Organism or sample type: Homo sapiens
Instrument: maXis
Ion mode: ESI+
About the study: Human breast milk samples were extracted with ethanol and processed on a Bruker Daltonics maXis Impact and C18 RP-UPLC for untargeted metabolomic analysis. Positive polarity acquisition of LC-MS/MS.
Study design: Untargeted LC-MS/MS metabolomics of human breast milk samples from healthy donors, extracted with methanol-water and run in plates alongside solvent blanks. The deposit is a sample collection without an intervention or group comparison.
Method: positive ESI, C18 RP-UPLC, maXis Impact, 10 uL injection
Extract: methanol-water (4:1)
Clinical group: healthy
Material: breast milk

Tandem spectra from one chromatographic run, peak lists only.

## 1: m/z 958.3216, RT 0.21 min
BIG PEAKS (>30%):
447.1363	617.6908	204.0879
MID-SIZE PEAKS (5-30%):
618.1909	366.1397	186.0746	876.2899	892.2682	618.6970	205.0891	321.0505	168.0642	958.3319	138.0541	446.1178
SMALL PEAKS (<5%):
443.1297	512.1933	626.1603

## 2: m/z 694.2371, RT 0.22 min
BIG PEAKS (>30%):
354.1085	345.1024
MID-SIZE PEAKS (5-30%):
264.0762	355.1086	255.0719	273.0833	336.0983	305.0718	365.0957	346.1058	265.0799	183.0503
SMALL PEAKS (<5%):
407.1032	425.1107

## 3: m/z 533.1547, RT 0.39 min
BIG PEAKS (>30%):
362.0960	191.0387	272.0643	353.0899	200.0440
MID-SIZE PEAKS (5-30%):
263.0592	281.0705	182.0331	279.0371	321.0492	344.0873	261.0276	363.0981	242.0540
SMALL PEAKS (<5%):
251.0602	264.0625	192.0388	332.0842	364.0968	323.0812

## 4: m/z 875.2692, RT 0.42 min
BIG PEAKS (>30%):
362.0963
MID-SIZE PEAKS (5-30%):
533.1543	363.0981	353.0922	533.6581

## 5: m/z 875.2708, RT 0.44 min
BIG PEAKS (>30%):
362.0970
MID-SIZE PEAKS (5-30%):
533.1525	363.0992	353.0932
SMALL PEAKS (<5%):
533.6560

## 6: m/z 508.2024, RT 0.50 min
BIG PEAKS (>30%):
120.0811	166.0858
MID-SIZE PEAKS (5-30%):
365.1049	121.0825	149.0574	163.0588
SMALL PEAKS (<5%):
204.0848	103.0528	167.0856

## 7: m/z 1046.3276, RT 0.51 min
BIG PEAKS (>30%):
362.0965	533.1548
MID-SIZE PEAKS (5-30%):
365.1052	533.6580	363.0979	163.0607	534.1571	325.1131

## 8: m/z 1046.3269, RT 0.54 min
BIG PEAKS (>30%):
362.0976	533.1526
MID-SIZE PEAKS (5-30%):
365.1050	533.6513	363.0955	163.0594	325.1112	343.1233
SMALL PEAKS (<5%):
534.1602

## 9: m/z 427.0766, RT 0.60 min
BIG PEAKS (>30%):
279.0387	261.0291
MID-SIZE PEAKS (5-30%):
201.0047	189.0070	219.0202	177.0084	237.0305	170.9990	262.0341	272.0675	321.0562	195.0128	185.0144	143.0015	124.9915	161.0149	297.0529	281.0499	132.0367	165.0154	362.0999	97.0341

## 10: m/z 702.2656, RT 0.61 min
BIG PEAKS (>30%):
362.0965	163.0601
MID-SIZE PEAKS (5-30%):
365.1066	353.0909	325.1143	145.0503	272.0658	281.0703	363.1001
SMALL PEAKS (<5%):
263.0591	343.1215

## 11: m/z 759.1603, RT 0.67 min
BIG PEAKS (>30%):
483.1032	321.0463	603.1387	435.0589	279.0376
MID-SIZE PEAKS (5-30%):
417.0489	261.0294	484.1089	437.0624	419.0414	365.1039	202.9973	544.1288	485.1002	337.0157	179.0338	604.1390	543.1198	465.0155	411.0370	436.0681	435.1250

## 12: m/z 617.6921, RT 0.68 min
BIG PEAKS (>30%):
540.0128	204.0912	365.1028	321.0493	374.0986	362.0975	455.9803	289.9437	477.9929	168.0723	558.0119	261.0320	279.0475	280.0429	381.0649	254.0345
MID-SIZE PEAKS (5-30%):
159.0080	461.4929	322.0512	363.0288	363.0982	292.0419
